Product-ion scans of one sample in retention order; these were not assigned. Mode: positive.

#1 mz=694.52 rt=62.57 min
MZ | rel_int
--- | ---
227.200 | 166
233.174 | 443
255.232 | 98
264.268 | 103
283.262 | 112
291.216 | 101
309.278 | 343
311.294 | 999
389.251 | 153
413.266 | 385
414.269 | 115
439.147 | 150
439.203 | 104
447.292 | 183
495.266 | 609
496.269 | 320
505.334 | 188
510.289 | 94
551.328 | 406
552.331 | 214
563.375 | 177
565.290 | 544
566.293 | 225
607.390 | 95
621.421 | 148
636.426 | 109
679.460 | 194
692.533 | 92

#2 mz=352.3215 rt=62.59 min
MZ | rel_int
--- | ---
55.055 | 123
57.071 | 403
67.055 | 487
69.071 | 461
71.086 | 357
74.061 | 122
81.070 | 946
83.086 | 449
85.102 | 113
93.070 | 159
95.086 | 999
97.065 | 87
97.102 | 340
101.060 | 89
107.086 | 147
109.102 | 582
111.117 | 122
119.086 | 90
121.101 | 227
123.117 | 328
130.159 | 106
133.101 | 128
135.117 | 195
137.133 | 124
147.117 | 99
149.132 | 119
161.132 | 116
350.186 | 179

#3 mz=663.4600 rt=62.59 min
MZ | rel_int
--- | ---
233.174 | 49
439.203 | 258
440.206 | 69
495.265 | 999
496.269 | 349
497.273 | 60
551.328 | 305
552.331 | 126
607.391 | 42

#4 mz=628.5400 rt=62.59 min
MZ | rel_int
--- | ---
173.132 | 294
175.133 | 450
175.148 | 246
181.101 | 163
183.117 | 190
185.132 | 299
187.148 | 165
197.133 | 181
199.148 | 258
201.164 | 249
209.133 | 214
211.148 | 304
213.163 | 285
215.179 | 197
223.148 | 288
227.179 | 414
227.200 | 628
233.174 | 212
237.163 | 185
251.180 | 197
269.225 | 405
293.226 | 999
294.229 | 277
311.234 | 937
312.238 | 278
313.274 | 305
325.272 | 183
327.289 | 266

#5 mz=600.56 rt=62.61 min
MZ | rel_int
--- | ---
175.133 | 128
233.174 | 52
239.237 | 75
255.231 | 56
257.247 | 51
271.263 | 45
283.262 | 107
299.258 | 100
309.278 | 47
311.258 | 47
311.295 | 52
313.273 | 991
314.277 | 260
325.273 | 67
327.289 | 999
328.292 | 315
342.307 | 45
563.501 | 41
565.519 | 531
566.522 | 255
567.527 | 60
580.537 | 85

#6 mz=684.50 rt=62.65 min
MZ | rel_int
--- | ---
149.023 | 228
157.122 | 207
173.132 | 190
175.133 | 531
177.164 | 122
187.112 | 427
233.175 | 261
236.149 | 141
261.257 | 160
285.010 | 157
299.061 | 126
309.278 | 124
355.069 | 147
359.028 | 403
363.289 | 203
389.252 | 150
442.352 | 197
446.384 | 999
447.294 | 146
447.389 | 240
460.355 | 393
461.357 | 128
496.267 | 130
497.271 | 154
505.334 | 253
563.377 | 239
621.417 | 217
679.459 | 255

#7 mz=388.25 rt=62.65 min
MZ | rel_int
--- | ---
111.044 | 564
112.048 | 43
129.055 | 999
130.058 | 76
133.086 | 264
147.065 | 310
149.023 | 40
177.112 | 69
223.063 | 76
225.042 | 62
285.009 | 256
286.009 | 64
299.061 | 87
355.070 | 204
356.070 | 73
357.067 | 52

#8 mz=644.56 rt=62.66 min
MZ | rel_int
--- | ---
181.101 | 323
183.117 | 418
185.132 | 566
187.148 | 302
197.132 | 318
199.148 | 435
201.164 | 409
209.133 | 482
211.148 | 457
213.164 | 530
215.179 | 329
223.148 | 551
227.179 | 626
233.175 | 286
253.141 | 660
269.225 | 392
283.266 | 318
293.226 | 999
294.229 | 287
311.236 | 671
313.274 | 578
327.289 | 520
413.266 | 574
447.291 | 342
579.535 | 477
641.935 | 819
642.439 | 681
642.939 | 469

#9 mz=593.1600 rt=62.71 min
MZ | rel_int
--- | ---
175.133 | 403
219.211 | 189
233.174 | 198
239.095 | 333
256.263 | 247
268.977 | 134
285.009 | 980
286.009 | 221
287.007 | 113
299.061 | 555
309.326 | 182
310.309 | 999
311.316 | 166
313.273 | 167
325.273 | 271
327.335 | 124
339.289 | 140
344.976 | 111
353.127 | 123
355.069 | 768
356.070 | 253
357.068 | 133
413.264 | 153
418.995 | 154
441.297 | 395
442.299 | 132
577.518 | 186
591.374 | 210

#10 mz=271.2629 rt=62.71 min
MZ | rel_int
--- | ---
55.055 | 274
57.071 | 896
59.050 | 135
67.055 | 192
69.071 | 493
71.086 | 826
74.061 | 112
76.076 | 141
81.070 | 426
83.086 | 999
85.102 | 446
89.060 | 203
93.070 | 190
95.086 | 548
97.065 | 140
97.102 | 281
101.096 | 286
103.076 | 249
107.086 | 217
109.101 | 349
111.117 | 103
117.091 | 106
121.101 | 256
123.117 | 155
133.101 | 112
135.117 | 220
149.132 | 158
163.148 | 130

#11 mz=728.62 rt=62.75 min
MZ | rel_int
--- | ---
225.042 | 139
227.202 | 196
233.174 | 999
234.178 | 132
283.263 | 219
291.215 | 220
299.061 | 136
309.278 | 297
313.200 | 255
331.210 | 246
337.103 | 164
367.269 | 173
389.251 | 531
393.297 | 227
413.266 | 180
447.292 | 615
448.296 | 176
505.333 | 561
506.341 | 221
563.377 | 497
564.383 | 206
621.417 | 474
622.420 | 287
679.460 | 492
680.467 | 219
725.830 | 185
726.163 | 314
726.633 | 179

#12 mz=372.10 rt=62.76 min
MZ | rel_int
--- | ---
111.044 | 306
129.055 | 412
147.065 | 76
268.263 | 60
268.978 | 120
285.009 | 999
286.010 | 314
287.007 | 196
299.061 | 80
355.070 | 195
356.070 | 86
357.068 | 51

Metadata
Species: Theonella swinhoei
Acquired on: Q Exactive
Preparation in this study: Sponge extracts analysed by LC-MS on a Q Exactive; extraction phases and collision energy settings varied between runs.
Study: Theonella swinhoei (white chemotype)
